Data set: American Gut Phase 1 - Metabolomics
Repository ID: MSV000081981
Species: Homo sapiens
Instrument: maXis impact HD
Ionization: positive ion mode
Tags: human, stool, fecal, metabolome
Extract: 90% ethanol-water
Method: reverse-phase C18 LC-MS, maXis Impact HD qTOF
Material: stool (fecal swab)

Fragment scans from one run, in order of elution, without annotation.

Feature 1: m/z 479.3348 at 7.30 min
'79.0576': 11 | '89.0639': 14 | '133.0854': 23 | '155.1013': 9 | '177.1125': 15 | '261.1737': 7 | '283.2609': 48 | '284.2670': 32 | '379.7883': 7 | '479.3301': 100

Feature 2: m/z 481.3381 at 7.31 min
'85.1026': 4 | '87.0419': 6 | '89.0593': 19 | '133.0855': 26 | '146.0963': 3 | '175.0997': 4 | '177.1147': 15 | '283.2639': 100 | '284.2681': 22 | '479.3304': 10

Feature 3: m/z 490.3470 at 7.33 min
'81.0693': 4 | '89.0583': 8 | '133.0863': 9 | '177.1130': 4 | '239.2379': 4 | '255.2314': 4 | '283.2641': 100 | '284.2656': 16 | '488.2960': 7 | '488.8008': 4

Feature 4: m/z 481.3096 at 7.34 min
'89.0586': 18 | '133.0856': 20 | '134.0901': 2 | '177.1114': 11 | '221.1404': 3 | '239.2384': 2 | '283.2626': 85 | '284.2661': 18 | '285.2676': 3 | '481.3078': 100

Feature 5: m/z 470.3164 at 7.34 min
'89.0583': 4 | '133.0864': 3 | '177.1100': 4 | '188.1021': 5 | '239.2395': 10 | '283.2648': 100 | '284.2689': 21 | '377.2151': 5 | '397.2537': 4 | '470.3205': 14

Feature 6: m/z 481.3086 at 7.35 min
'87.0423': 2 | '89.0592': 10 | '133.0855': 9 | '177.1131': 7 | '199.1705': 2 | '239.2369': 4 | '283.2638': 52 | '284.2663': 12 | '309.1913': 2 | '481.3067': 100

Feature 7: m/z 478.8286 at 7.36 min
'81.0718': 4 | '89.0607': 17 | '95.0849': 5 | '133.0861': 25 | '177.1129': 9 | '221.1391': 6 | '239.2338': 7 | '255.2378': 4 | '283.2644': 100 | '284.2644': 20

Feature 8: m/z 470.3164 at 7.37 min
'85.1019': 3 | '89.0582': 9 | '133.0874': 4 | '166.0927': 3 | '177.1147': 3 | '239.2374': 5 | '283.2639': 100 | '284.2698': 22 | '397.2577': 2 | '470.3187': 10

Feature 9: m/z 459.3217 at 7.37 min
'89.0587': 30 | '102.0669': 3 | '133.0867': 27 | '177.1121': 12 | '199.1280': 3 | '199.1712': 3 | '221.1383': 6 | '239.2362': 8 | '283.2637': 100 | '284.2653': 29

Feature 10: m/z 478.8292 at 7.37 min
'85.1019': 10 | '117.0906': 8 | '146.1019': 8 | '177.1180': 7 | '199.1708': 11 | '239.2379': 11 | '255.2320': 81 | '256.2317': 7 | '283.2640': 100 | '284.2632': 12

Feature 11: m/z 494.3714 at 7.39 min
'144.0780': 13 | '255.2333': 100 | '256.2329': 28 | '273.2284': 6 | '283.2645': 14 | '284.2725': 7 | '434.3090': 5 | '474.3879': 5 | '492.8268': 5 | '494.3703': 13

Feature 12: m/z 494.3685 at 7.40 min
'80.0515': 5 | '109.0998': 5 | '111.0708': 5 | '115.8941': 5 | '201.1653': 7 | '255.2319': 100 | '256.2313': 14 | '271.1152': 5 | '283.2659': 14 | '332.0964': 5

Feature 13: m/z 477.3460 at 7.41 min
'99.0789': 5 | '118.0982': 11 | '124.0811': 5 | '255.2312': 100 | '256.2341': 13 | '258.2410': 7 | '283.2585': 18 | '285.2694': 5 | '355.2694': 6 | '385.8282': 9

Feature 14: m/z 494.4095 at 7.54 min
'255.2275': 3 | '283.2635': 100 | '284.2678': 17 | '477.3748': 9 | '494.4026': 3

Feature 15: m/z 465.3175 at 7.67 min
'83.0106': 10 | '89.0597': 21 | '166.0971': 11 | '210.1229': 12 | '285.0087': 11 | '345.2674': 18 | '351.6977': 21 | '405.2883': 13 | '407.2929': 12 | '465.3191': 100

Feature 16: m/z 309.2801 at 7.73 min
'97.1018': 9 | '98.9794': 8 | '267.1778': 6 | '292.1868': 8 | '309.2815': 100

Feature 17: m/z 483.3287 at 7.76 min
'89.0584': 8 | '248.9908': 7 | '335.2574': 8 | '361.3056': 7 | '373.4539': 7 | '435.3911': 7 | '481.2599': 10 | '481.3496': 99 | '481.4698': 10 | '483.3288': 100

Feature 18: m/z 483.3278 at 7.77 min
'138.9511': 5 | '165.0731': 6 | '295.1808': 5 | '351.1893': 6 | '379.3327': 5 | '428.4208': 5 | '480.5550': 5 | '481.2504': 7 | '481.3509': 100 | '483.3302': 77

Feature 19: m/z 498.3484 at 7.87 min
'89.0594': 27 | '133.0870': 24 | '177.1122': 14 | '221.1371': 6 | '311.2949': 100 | '312.2977': 32 | '313.3042': 6 | '495.3200': 13 | '495.8235': 13 | '498.3516': 17

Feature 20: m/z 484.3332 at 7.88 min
'87.0417': 10 | '89.0574': 13 | '115.1101': 8 | '188.1055': 12 | '210.1145': 8 | '267.2686': 8 | '303.3027': 7 | '311.2948': 100 | '312.2991': 39 | '482.3456': 10

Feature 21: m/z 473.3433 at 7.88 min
'89.0587': 20 | '117.0866': 5 | '133.0854': 29 | '171.1390': 15 | '177.1115': 6 | '227.1995': 7 | '283.2647': 8 | '311.2953': 100 | '312.2998': 15 | '471.3283': 9

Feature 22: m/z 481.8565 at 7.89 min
'109.1007': 5 | '123.1180': 4 | '133.0815': 6 | '144.0753': 6 | '175.1318': 6 | '249.2655': 4 | '311.2942': 100 | '312.2967': 25 | '313.3088': 7 | '463.4035': 5

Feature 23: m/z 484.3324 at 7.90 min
'85.0991': 4 | '89.0590': 5 | '133.0858': 6 | '166.0942': 6 | '177.1092': 4 | '188.1061': 8 | '311.2950': 100 | '312.2969': 23 | '313.3018': 5 | '481.2647': 5

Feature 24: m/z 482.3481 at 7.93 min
'109.1023': 6 | '133.0834': 6 | '144.0788': 6 | '188.1030': 8 | '267.2669': 6 | '311.2945': 100 | '312.2985': 22 | '463.3981': 12 | '464.3924': 6 | '482.3546': 9

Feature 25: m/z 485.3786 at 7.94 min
'115.1126': 5 | '124.0827': 5 | '127.1490': 5 | '185.1303': 5 | '188.1164': 5 | '227.2058': 5 | '311.2938': 22 | '423.2263': 4 | '483.3199': 34 | '485.3785': 100

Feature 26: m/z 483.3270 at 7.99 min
'106.0691': 8 | '221.1414': 9 | '250.9860': 7 | '289.2368': 11 | '311.2662': 7 | '355.3167': 8 | '361.3184': 7 | '456.2494': 7 | '481.3485': 11 | '483.3296': 100

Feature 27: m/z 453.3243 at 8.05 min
'87.0495': 9 | '98.9819': 7 | '178.9426': 7 | '183.1625': 6 | '187.0591': 6 | '229.7398': 5 | '311.2931': 23 | '450.3666': 7 | '453.3182': 100

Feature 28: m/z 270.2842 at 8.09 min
'79.0515': 66 | '85.1022': 100 | '220.1691': 64 | '268.2301': 49

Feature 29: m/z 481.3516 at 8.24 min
'83.0884': 5 | '87.0375': 6 | '171.1384': 6 | '227.2104': 9 | '271.2248': 7 | '312.3189': 6 | '421.0933': 6 | '451.2528': 5 | '479.3300': 7 | '481.3496': 100

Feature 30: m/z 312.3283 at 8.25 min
'93.0317': 3 | '131.0876': 3 | '189.1650': 3 | '192.9333': 3 | '209.1206': 2 | '229.2010': 4 | '293.2032': 2 | '298.7288': 2 | '299.8083': 3 | '312.3259': 100

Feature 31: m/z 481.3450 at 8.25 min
'83.0836': 4 | '87.0438': 4 | '89.0582': 5 | '117.0688': 3 | '143.1098': 6 | '148.9271': 4 | '165.1671': 5 | '225.1888': 5 | '226.1759': 4 | '481.3504': 100

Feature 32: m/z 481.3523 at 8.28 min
'109.1011': 5 | '176.1003': 5 | '197.1863': 4 | '199.1693': 5 | '235.1046': 6 | '295.1420': 5 | '299.2107': 4 | '363.7375': 5 | '465.3832': 7 | '481.3495': 100

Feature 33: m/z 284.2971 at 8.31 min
'83.0857': 7 | '88.0738': 7 | '121.1011': 9 | '131.1057': 7 | '208.8830': 9 | '228.9135': 8 | '247.2093': 5 | '261.8930': 7 | '269.0739': 5 | '284.2952': 100

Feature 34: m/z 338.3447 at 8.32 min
'81.0685': 8 | '84.0802': 8 | '100.0788': 12 | '122.1052': 10 | '125.1327': 7 | '136.1151': 7 | '142.1119': 8 | '280.3084': 10 | '322.3207': 8 | '338.3416': 100

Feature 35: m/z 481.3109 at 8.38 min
'87.0458': 87 | '145.0870': 81 | '171.1415': 100 | '203.1552': 61 | '207.1696': 81 | '333.6827': 87 | '363.3287': 74 | '443.4208': 81 | '479.3095': 74 | '479.3799': 68

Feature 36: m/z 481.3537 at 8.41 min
'183.1030': 6 | '239.2361': 4 | '283.2750': 6 | '289.2365': 5 | '309.2750': 4 | '310.2672': 3 | '313.2049': 3 | '364.3397': 4 | '479.5132': 4 | '481.3471': 100

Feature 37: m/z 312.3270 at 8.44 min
'104.0407': 100 | '167.1423': 87 | '175.0332': 65 | '270.2771': 77 | '290.8871': 68 | '310.3018': 71

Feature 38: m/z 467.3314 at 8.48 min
'81.0690': 7 | '135.1185': 11 | '164.0231': 6 | '223.0614': 5 | '228.2099': 5 | '301.0665': 6 | '315.7650': 6 | '410.3718': 5 | '465.3344': 6 | '467.3349': 100

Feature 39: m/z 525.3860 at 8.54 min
'109.1027': 84 | '175.1339': 100 | '227.2025': 64 | '249.2641': 68 | '261.2243': 66 | '268.2977': 74 | '312.2998': 100 | '356.9944': 68 | '522.3738': 98 | '523.5948': 98

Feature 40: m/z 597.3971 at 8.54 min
'87.0432': 10 | '95.0841': 8 | '117.0892': 7 | '133.0835': 9 | '227.2005': 100 | '228.2070': 9 | '268.1968': 7 | '537.4067': 8 | '595.3726': 14 | '595.8893': 11

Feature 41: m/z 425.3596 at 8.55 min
'85.1024': 4 | '87.0490': 4 | '118.0430': 6 | '119.0794': 5 | '196.0837': 5 | '216.0723': 6 | '225.1692': 5 | '377.2242': 5 | '423.3394': 4 | '425.3573': 100

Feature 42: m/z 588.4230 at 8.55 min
'115.1135': 8 | '133.0874': 8 | '177.1178': 9 | '199.1678': 9 | '227.2000': 100 | '228.2052': 16 | '311.2954': 8 | '585.4304': 39 | '586.0477': 10 | '586.4376': 12

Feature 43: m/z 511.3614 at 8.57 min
'108.0868': 5 | '227.2001': 13 | '256.2684': 10 | '282.2838': 5 | '472.3668': 6 | '501.4791': 5 | '508.5437': 32 | '509.3622': 7 | '509.5512': 5 | '511.3629': 100

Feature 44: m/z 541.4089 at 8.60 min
'87.0432': 13 | '97.1027': 6 | '117.0890': 16 | '175.1345': 7 | '227.2009': 10 | '273.1667': 8 | '282.8017': 6 | '283.2794': 18 | '311.2949': 9 | '541.4107': 100

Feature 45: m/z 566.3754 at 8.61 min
'89.0590': 13 | '117.0906': 12 | '175.1349': 10 | '227.2023': 100 | '228.2048': 17 | '255.2334': 6 | '282.2818': 19 | '310.3044': 9 | '311.3120': 6 | '566.3724': 82

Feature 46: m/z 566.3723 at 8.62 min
'117.0906': 6 | '183.1747': 7 | '227.2014': 83 | '228.1982': 10 | '282.2763': 15 | '310.3181': 6 | '312.2941': 7 | '563.9123': 5 | '564.3987': 8 | '566.3715': 100

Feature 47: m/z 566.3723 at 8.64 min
'175.1328': 4 | '227.2020': 38 | '228.2112': 4 | '233.1718': 7 | '282.2790': 11 | '283.2600': 4 | '309.3286': 4 | '310.3086': 9 | '311.3027': 4 | '566.3727': 100

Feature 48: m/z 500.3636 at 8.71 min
'97.0950': 9 | '207.2099': 8 | '227.2011': 100 | '228.2069': 15 | '275.2685': 10 | '317.3241': 8 | '320.3315': 8 | '414.4194': 9 | '457.2740': 10 | '498.3913': 12

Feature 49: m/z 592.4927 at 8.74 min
'117.0923': 12 | '171.1395': 87 | '173.1507': 8 | '199.1654': 12 | '227.2000': 14 | '255.2323': 100 | '256.2371': 19 | '310.3066': 12 | '311.2858': 12 | '589.3539': 10

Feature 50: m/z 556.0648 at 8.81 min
'117.0927': 19 | '124.0860': 5 | '133.0871': 6 | '175.1327': 6 | '186.1230': 6 | '215.1504': 7 | '227.2006': 5 | '291.2209': 6 | '553.4070': 100 | '554.4077': 43

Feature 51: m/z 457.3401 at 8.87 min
'97.0643': 5 | '113.1268': 6 | '177.0704': 6 | '277.2090': 5 | '391.3393': 7 | '457.3460': 100

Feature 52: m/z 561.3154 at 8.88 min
'124.0868': 17 | '157.1016': 12 | '175.1320': 12 | '215.1263': 16 | '282.2836': 23 | '310.3100': 17 | '327.2212': 14 | '339.3246': 14 | '515.3205': 17 | '559.3830': 100

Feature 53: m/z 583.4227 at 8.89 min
'177.1177': 16 | '210.9208': 10 | '233.1603': 9 | '246.8903': 11 | '248.1990': 9 | '255.2309': 11 | '280.2661': 12 | '332.2462': 10 | '409.3309': 10 | '583.4219': 100

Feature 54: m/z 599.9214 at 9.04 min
'87.0440': 23 | '199.1671': 20 | '227.1996': 100 | '228.2032': 24 | '255.2293': 43 | '256.2350': 30 | '283.2707': 25 | '313.1944': 21 | '597.4441': 31 | '599.9139': 20

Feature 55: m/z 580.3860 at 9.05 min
'81.0298': 9 | '117.0912': 13 | '175.1336': 8 | '186.1249': 9 | '215.1508': 8 | '227.2016': 19 | '233.1733': 8 | '255.2320': 28 | '299.2991': 7 | '580.3854': 100

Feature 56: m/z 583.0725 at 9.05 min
'81.0283': 15 | '117.0895': 30 | '186.1208': 19 | '244.1669': 27 | '255.2366': 24 | '283.2646': 17 | '409.7825': 14 | '580.3918': 100 | '580.5451': 14 | '580.8896': 62

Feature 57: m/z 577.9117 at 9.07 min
'117.0919': 100 | '175.1287': 36 | '186.1260': 69 | '215.1448': 64 | '227.1994': 49 | '233.1767': 35 | '244.1660': 47 | '255.2345': 62 | '575.3851': 54 | '575.4295': 50

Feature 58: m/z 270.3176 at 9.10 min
'184.9844': 6 | '212.2406': 6 | '232.1164': 6 | '270.3155': 100

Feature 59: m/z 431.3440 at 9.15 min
'85.1029': 3 | '98.9838': 100 | '116.9944': 11 | '119.0773': 3 | '121.0679': 3 | '164.0829': 3 | '167.0616': 3 | '219.0202': 2 | '267.1692': 3 | '429.2818': 10

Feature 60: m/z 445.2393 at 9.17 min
'117.0580': 8 | '137.1088': 10 | '187.9716': 10 | '203.1797': 7 | '206.2012': 8 | '341.1866': 6 | '399.2410': 11 | '443.3092': 10 | '443.3350': 15 | '445.2410': 100

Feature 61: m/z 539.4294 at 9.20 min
'205.1071': 10 | '225.0433': 13 | '233.1767': 10 | '282.2784': 96 | '283.2801': 26 | '285.0096': 12 | '299.3061': 11 | '414.0047': 10 | '537.5278': 47 | '539.4291': 100

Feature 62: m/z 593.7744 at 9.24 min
'81.0325': 17 | '101.0971': 15 | '117.0908': 100 | '175.1322': 54 | '186.1235': 38 | '227.2006': 15 | '233.1741': 33 | '244.1614': 22 | '310.3083': 34 | '311.3022': 15

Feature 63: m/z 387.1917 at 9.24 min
'142.1239': 9 | '159.1194': 8 | '173.1333': 9 | '179.1156': 15 | '307.2431': 10 | '341.1694': 14 | '385.2549': 23 | '385.2978': 12 | '385.3499': 10 | '387.1964': 100

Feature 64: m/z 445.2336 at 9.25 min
'175.0623': 8 | '227.0535': 10 | '255.2360': 8 | '399.2369': 10 | '400.2318': 10 | '428.3140': 8 | '442.3342': 8 | '443.2316': 10 | '443.3325': 35 | '445.2368': 100

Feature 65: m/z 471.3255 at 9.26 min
'135.1195': 6 | '137.0090': 11 | '227.1929': 7 | '367.3579': 7 | '425.0153': 12 | '427.3225': 8 | '468.4301': 10 | '468.5406': 10 | '469.2947': 9 | '471.3284': 100

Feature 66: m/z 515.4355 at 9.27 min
'84.0442': 6 | '98.9776': 8 | '227.2005': 100 | '228.2072': 9 | '256.2659': 4 | '355.2061': 6 | '373.0845': 5 | '437.3705': 6 | '512.5023': 12 | '513.3330': 8

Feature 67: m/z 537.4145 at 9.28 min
'117.0931': 2 | '203.1324': 2 | '282.2805': 15 | '283.2787': 2 | '284.2908': 2 | '299.2992': 2 | '309.1516': 1 | '311.2963': 1 | '414.1893': 1 | '537.4124': 100

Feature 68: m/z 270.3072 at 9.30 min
'188.0694': 61 | '206.1984': 81 | '268.1208': 100

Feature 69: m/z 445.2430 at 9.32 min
'149.0198': 5 | '185.0953': 6 | '185.1313': 6 | '226.0470': 6 | '315.1129': 6 | '333.2385': 4 | '344.3552': 6 | '359.0345': 5 | '443.3295': 22 | '445.2424': 100

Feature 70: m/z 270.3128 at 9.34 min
'85.1011': 7 | '99.1185': 5 | '191.1115': 4 | '196.1496': 8 | '209.1897': 4 | '242.2469': 6 | '253.2337': 5 | '270.3130': 100

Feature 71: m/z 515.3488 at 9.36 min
'98.9893': 6 | '158.9517': 6 | '190.8989': 5 | '283.2697': 8 | '411.2786': 5 | '435.3715': 9 | '469.3120': 8 | '470.3412': 6 | '513.5133': 7 | '515.3555': 100

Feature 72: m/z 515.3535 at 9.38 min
'98.9843': 16 | '117.0901': 10 | '158.1526': 8 | '176.9551': 7 | '219.1739': 7 | '283.2291': 8 | '388.3217': 7 | '426.3801': 7 | '436.3571': 7 | '515.3534': 100

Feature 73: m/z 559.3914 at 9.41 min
'87.0422': 13 | '98.1064': 13 | '98.9852': 13 | '124.0886': 18 | '145.1036': 13 | '203.1374': 13 | '515.3156': 16 | '515.3458': 11 | '557.3738': 13 | '559.3865': 100

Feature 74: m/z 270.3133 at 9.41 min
'85.0993': 81 | '89.0359': 73 | '141.0494': 100 | '263.9402': 85

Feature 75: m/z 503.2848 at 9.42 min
'84.0435': 9 | '87.0433': 10 | '117.0890': 10 | '169.1210': 9 | '193.1966': 11 | '227.2133': 9 | '399.2328': 11 | '501.3372': 11 | '501.3947': 7 | '503.2832': 100

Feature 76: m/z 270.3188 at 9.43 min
'85.0981': 4 | '125.1013': 7 | '151.0760': 5 | '270.3164': 100

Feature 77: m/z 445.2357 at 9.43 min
'83.0806': 14 | '121.1031': 10 | '265.1065': 7 | '282.1008': 8 | '399.2301': 21 | '410.1229': 10 | '443.2319': 12 | '443.2972': 30 | '443.3419': 20 | '445.2422': 100

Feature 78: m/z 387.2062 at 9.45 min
'94.0713': 7 | '112.1194': 8 | '244.1207': 9 | '247.2535': 9 | '265.0104': 7 | '338.3409': 5 | '339.3448': 7 | '341.1959': 27 | '385.2606': 22 | '387.2019': 100

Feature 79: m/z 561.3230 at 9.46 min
'124.0888': 37 | '234.1946': 8 | '281.2968': 13 | '282.2756': 22 | '299.3023': 8 | '310.3129': 42 | '515.3130': 14 | '559.3817': 100 | '559.5258': 8 | '561.3271': 82

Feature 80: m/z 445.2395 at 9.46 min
'84.0445': 5 | '341.1988': 4 | '399.2216': 5 | '400.2435': 6 | '429.0882': 6 | '442.2793': 4 | '443.2573': 14 | '443.3185': 20 | '445.2400': 100

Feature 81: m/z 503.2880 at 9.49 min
'95.0843': 8 | '242.1075': 7 | '381.3089': 7 | '385.7394': 7 | '457.2811': 9 | '457.3510': 8 | '458.2986': 10 | '501.2150': 8 | '501.3674': 25 | '503.2829': 100

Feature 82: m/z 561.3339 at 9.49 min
'124.0881': 50 | '282.2786': 44 | '309.3300': 11 | '310.3105': 34 | '311.2925': 8 | '459.3466': 10 | '515.3157': 14 | '559.3846': 100 | '559.5271': 12 | '561.3259': 99

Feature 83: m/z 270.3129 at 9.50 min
'85.1031': 100 | '125.0557': 26 | '204.1112': 24

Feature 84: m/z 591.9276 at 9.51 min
'85.1001': 52 | '175.1287': 45 | '284.2589': 44 | '292.8470': 41 | '309.3274': 100 | '310.3131': 89 | '530.4197': 45 | '588.5424': 45 | '589.3424': 64 | '589.4175': 52

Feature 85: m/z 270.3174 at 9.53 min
'85.1020': 11 | '107.0863': 4 | '270.3177': 100

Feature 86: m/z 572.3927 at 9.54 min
'137.1084': 13 | '160.1100': 10 | '162.0658': 11 | '199.0990': 11 | '227.2024': 29 | '283.2613': 13 | '570.3063': 20 | '570.3964': 23 | '570.5427': 15 | '572.3925': 100

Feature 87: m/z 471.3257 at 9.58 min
'165.0688': 5 | '171.1115': 6 | '213.1681': 7 | '251.1335': 5 | '273.2562': 5 | '425.2869': 5 | '468.3127': 6 | '469.2791': 6 | '469.4237': 6 | '471.3296': 100

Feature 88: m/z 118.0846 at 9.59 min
'75.4864': 10 | '95.0157': 6 | '115.7785': 7 | '118.0863': 100

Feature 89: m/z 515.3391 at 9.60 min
'84.0462': 100 | '190.8846': 23 | '249.2056': 21 | '283.0098': 24 | '435.3605': 28 | '469.3109': 45 | '495.8243': 21 | '507.8165': 23 | '512.5026': 77 | '513.4763': 24

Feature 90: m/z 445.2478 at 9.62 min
'218.0842': 7 | '225.1900': 8 | '308.3026': 7 | '359.1834': 8 | '399.2523': 9 | '415.2327': 7 | '415.4368': 12 | '443.3017': 54 | '443.3263': 41 | '445.2417': 100

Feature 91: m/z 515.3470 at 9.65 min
'98.9670': 7 | '98.9809': 6 | '206.1412': 8 | '277.1408': 7 | '289.1613': 7 | '429.2666': 10 | '430.0298': 7 | '513.3031': 7 | '513.3607': 22 | '515.3533': 100

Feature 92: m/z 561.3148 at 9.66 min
'124.0854': 15 | '183.0571': 8 | '186.1260': 10 | '239.9762': 9 | '282.2907': 13 | '310.3093': 27 | '457.2777': 11 | '515.3237': 20 | '559.3810': 100 | '559.5213': 12

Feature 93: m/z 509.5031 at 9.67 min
'254.2072': 11 | '254.2476': 53 | '271.2778': 22 | '281.2873': 11 | '282.2822': 74 | '299.3085': 17 | '311.3153': 11 | '506.8664': 13 | '507.3217': 17 | '509.5071': 100

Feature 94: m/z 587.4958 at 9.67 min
'171.1358': 7 | '199.1685': 22 | '227.1995': 100 | '228.2042': 7 | '255.2318': 74 | '256.2357': 23 | '283.2603': 10 | '311.2978': 12 | '312.0754': 6 | '585.3896': 8

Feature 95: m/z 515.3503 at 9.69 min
'84.0453': 8 | '98.9829': 19 | '256.2649': 7 | '311.3156': 6 | '405.1762': 7 | '436.3563': 7 | '513.3363': 7 | '513.4053': 8 | '513.5110': 6 | '515.3539': 100

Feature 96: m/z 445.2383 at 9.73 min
'88.9928': 5 | '148.1184': 8 | '154.0540': 6 | '279.1919': 6 | '343.2061': 6 | '399.2352': 28 | '410.1270': 6 | '443.2967': 13 | '443.3344': 21 | '445.2449': 100

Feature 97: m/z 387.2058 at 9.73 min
'158.9606': 16 | '190.9016': 17 | '283.1502': 21 | '341.1915': 41 | '341.2283': 32 | '367.9756': 17 | '385.2148': 42 | '385.2606': 100 | '385.2927': 70 | '385.3550': 21

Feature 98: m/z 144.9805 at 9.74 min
'104.0436': 4 | '121.9659': 100 | '122.9818': 4 | '131.9608': 14 | '144.9837': 36

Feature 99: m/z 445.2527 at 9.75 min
'341.2053': 20 | '400.1998': 20 | '425.4294': 23 | '429.0762': 14 | '443.2964': 100

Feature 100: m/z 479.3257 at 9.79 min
'98.9837': 100 | '133.0828': 6 | '170.0977': 6 | '311.1385': 9 | '418.3553': 5 | '423.2100': 5 | '435.3571': 14 | '436.3662': 15 | '477.2319': 5 | '479.3251': 47
